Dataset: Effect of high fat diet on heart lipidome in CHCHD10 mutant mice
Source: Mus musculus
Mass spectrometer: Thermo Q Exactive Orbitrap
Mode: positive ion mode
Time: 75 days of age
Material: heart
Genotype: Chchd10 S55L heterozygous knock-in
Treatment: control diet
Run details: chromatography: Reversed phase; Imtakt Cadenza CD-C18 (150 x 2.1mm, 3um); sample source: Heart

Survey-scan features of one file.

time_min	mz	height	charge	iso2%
23.34	858.4504	2.7e5	-	-
23.34	917.7426	2.6e5	-	-
23.34	776.7488	2.2e5	-	-
23.36	816.7062	2.6e6	1	-
23.36	768.7428	3.5e5	-	-
23.36	1003.0150	2.2e5	1	-
23.38	726.6595	9.3e5	1	13
23.38	724.6805	8.8e5	1	-
23.38	412.4508	5.0e5	1	-
23.38	1046.8507	4.6e5	1	-
23.38	664.7322	3.9e5	1	-
23.38	840.7117	2.5e5	-	-
23.40	856.7229	1.8e6	1	21
23.40	338.3412	8.5e5	-	-
23.40	996.8358	6.3e5	1	21
23.40	970.8211	3.3e5	1	-
23.40	904.9407	3.2e5	1	-
23.40	551.5034	3.2e5	-	-
23.40	828.7798	2.1e5	-	-
23.42	842.7228	2.6e6	1	-
23.42	892.7378	1.7e6	1	-
23.42	691.6589	6.7e5	1	-
23.42	647.6328	6.4e5	-	-
23.42	738.7312	6.1e5	1	-
23.42	698.6648	5.7e5	1	-
23.42	631.5639	4.6e5	1	-
23.42	1084.8655	4.3e5	1	-
23.42	896.7109	3.7e5	1	-
23.42	694.7060	3.4e5	1	-
23.42	706.7064	2.7e5	1	-
23.42	708.6858	2.6e5	1	-
23.44	752.6754	1.4e6	1	-
23.44	665.6436	9.3e5	1	16
23.44	866.7226	9.1e5	1	-
23.44	1022.8510	8.3e5	1	-
23.44	673.6486	3.6e5	1	-
23.44	682.6704	2.4e5	1	-
23.46	781.6484	1.7e6	1	17
23.46	1077.9293	3.3e5	-	-
23.46	591.5350	3.0e5	-	-
23.46	501.4080	3.0e5	-	-
23.48	760.5841	4.1e6	1	-
23.48	834.5993	2.4e6	1	-
23.48	918.7536	2.4e6	1	-
23.48	784.5844	2.1e6	1	-
23.48	778.6910	1.7e6	1	-
23.48	734.5685	1.2e6	-	-
23.48	808.5829	7.5e5	1	-
23.48	748.5262	4.8e5	1	-
23.48	1051.9121	4.4e5	1	-
23.48	515.4250	3.6e5	1	-
23.48	837.6175	3.5e5	-	-
23.48	766.5366	3.4e5	-	-
23.48	712.6794	3.4e5	1	-
23.48	731.6062	2.8e5	-	-
23.48	790.5373	2.7e5	-	-
23.48	807.5717	2.4e5	-	-
23.48	770.5623	2.1e5	-	-
23.50	968.7688	3.1e6	1	-
23.50	868.7384	3.0e6	1	99
23.50	994.7838	1.8e6	1	-
23.50	804.7070	1.0e6	-	-
23.50	1020.7990	4.9e5	1	-
23.50	621.6176	2.7e5	-	-
23.50	991.0138	2.7e5	-	-
23.52	984.8332	6.4e5	-	-
23.52	872.7419	5.1e5	-	-
23.52	1025.8982	3.0e5	-	-
23.52	992.0177	2.7e5	-	-
23.54	1010.8498	1.7e6	1	22
23.54	1018.7960	3.5e5	1	-
23.54	886.7561	2.6e5	-	-
23.54	319.1899	2.1e5	-	-
23.56	781.6119	1.6e6	1	23
23.56	535.3777	1.6e6	1	-
23.56	924.7474	1.5e6	1	-
23.56	467.3151	1.4e6	1	-
23.56	892.7938	1.0e6	1	30
23.56	918.8096	1.0e6	1	-
23.56	441.2995	9.4e5	1	-
23.56	739.5653	8.6e5	1	-
23.56	659.5020	8.3e5	1	-
23.56	752.7476	7.5e5	1	-
23.56	708.7215	7.3e5	1	-
23.56	805.7103	6.2e5	-	-
23.56	866.7780	6.1e5	1	-
23.56	767.5978	5.7e5	1	-
23.56	1060.8650	5.7e5	1	33
23.56	395.3668	5.1e5	-	-
23.56	643.4716	4.4e5	1	-
23.56	753.5804	4.0e5	-	-
23.56	830.7221	3.9e5	1	-
23.56	695.0097	3.5e5	1	-
23.56	617.4555	3.3e5	-	-
23.56	550.6278	2.9e5	-	-
23.58	950.7944	4.1e6	1	29
23.58	964.8101	3.3e6	1	31
23.58	740.6753	3.0e6	1	16
23.58	923.7667	2.6e6	-	-
23.58	936.7789	2.5e6	1	19
